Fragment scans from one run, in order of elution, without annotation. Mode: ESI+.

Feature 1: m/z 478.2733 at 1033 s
m/e, height %
107.062, 5
120.062, 5
280.151, 18
281.102, 4
308.139, 15
317.124, 4
326.226, 6
330.164, 6
348.239, 5
354.245, 5
368.240, 100
369.235, 26
442.324, 4
476.320, 10
478.271, 29

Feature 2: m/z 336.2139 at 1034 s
m/e, height %
105.063, 47
107.050, 48
109.076, 31
123.909, 53
133.086, 45
138.096, 46
253.957, 33
260.106, 36
263.228, 33
264.238, 35
281.144, 35
288.086, 40
290.164, 57
292.135, 30
293.188, 50
310.087, 34
311.148, 41
317.210, 43
317.671, 30
318.210, 31
320.128, 30
334.221, 100

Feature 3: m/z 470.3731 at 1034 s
m/e, height %
95.084, 9
102.053, 9
105.070, 18
109.099, 10
297.208, 10
306.242, 13
310.114, 21
332.168, 9
333.170, 11
333.275, 10
355.252, 13
381.310, 97
382.301, 17
399.323, 100
415.292, 25
416.276, 10
417.328, 43
418.340, 10
452.325, 15
454.317, 9
468.187, 18
468.319, 17

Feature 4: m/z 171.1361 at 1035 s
m/e, height %
100.070, 56
103.050, 39
113.132, 46
116.103, 100
130.066, 53

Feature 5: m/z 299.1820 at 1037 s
m/e, height %
89.053, 2
91.055, 7
95.086, 4
111.052, 3
118.069, 4
120.049, 2
126.030, 2
191.170, 3
226.772, 2
258.079, 3
268.106, 4
268.262, 4
282.260, 12
284.289, 3
297.173, 6
299.186, 100

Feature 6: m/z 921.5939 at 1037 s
m/e, height %
450.313, 5
472.301, 52
473.301, 100
474.307, 63
475.314, 15

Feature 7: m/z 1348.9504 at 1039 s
m/e, height %
414.300, 82
415.302, 28
416.305, 4
432.311, 52
433.313, 18
450.321, 69
451.324, 23
452.325, 4
899.633, 100
900.637, 65
901.639, 24
902.642, 5

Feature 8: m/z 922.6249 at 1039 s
m/e, height %
297.208, 22
312.329, 33
336.255, 32
397.144, 24
410.250, 22
411.272, 28
414.294, 57
440.298, 37
449.182, 19
450.309, 82
451.330, 44
457.193, 19
472.315, 81
473.287, 69
474.314, 100
475.317, 61
476.162, 21
477.294, 22
478.306, 34
481.256, 20
486.202, 28
578.135, 28

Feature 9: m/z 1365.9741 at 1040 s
m/e, height %
414.298, 31
415.301, 8
432.308, 35
433.310, 8
450.319, 100
451.322, 29
452.327, 5
899.632, 42
900.638, 25
901.637, 8
916.658, 23
917.660, 15

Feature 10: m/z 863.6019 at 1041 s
m/e, height %
102.065, 8
120.069, 22
316.209, 6
378.258, 15
379.259, 11
380.302, 15
382.289, 9
396.275, 13
397.281, 24
398.309, 18
414.281, 100
415.288, 59
416.032, 4
416.294, 85
417.143, 9
417.299, 17
418.144, 11
418.310, 33
432.308, 14
450.315, 14
451.324, 6

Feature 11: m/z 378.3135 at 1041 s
m/e, height %
98.091, 12
99.098, 2
104.063, 1
107.084, 3
121.072, 1
130.067, 1
131.081, 1
132.112, 1
157.082, 1
264.105, 1
267.111, 1
278.077, 1
281.095, 1
288.057, 1
288.190, 1
305.206, 1
318.658, 1
319.246, 1
334.234, 1
360.196, 1
364.057, 1
378.312, 100

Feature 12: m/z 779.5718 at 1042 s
m/e, height %
294.263, 8
312.251, 100
313.257, 24
314.229, 27
315.229, 11
320.203, 9
321.259, 13
323.283, 9
330.263, 99
331.264, 38
332.254, 8
333.196, 9
339.259, 10
367.130, 11
414.304, 78
415.306, 19
432.303, 44
433.308, 32
434.313, 12
450.317, 69
451.318, 50
452.335, 10

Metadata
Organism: Bacteria (unidentified marine isolate)
Instrument: micrOTOF-Q II
Preparation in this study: Cultures in A1 liquid medium extracted with ethyl acetate; reverse phase C18 LC-MS on micrOTOF-Q II, electrospray positive mode.
Sample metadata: material: bacterial culture extract; insecticidal activity class: C; method: C18 reverse phase, ESI positive, micrOTOF-Q II; extract: ethyl acetate; medium: A1 liquid medium
Dataset: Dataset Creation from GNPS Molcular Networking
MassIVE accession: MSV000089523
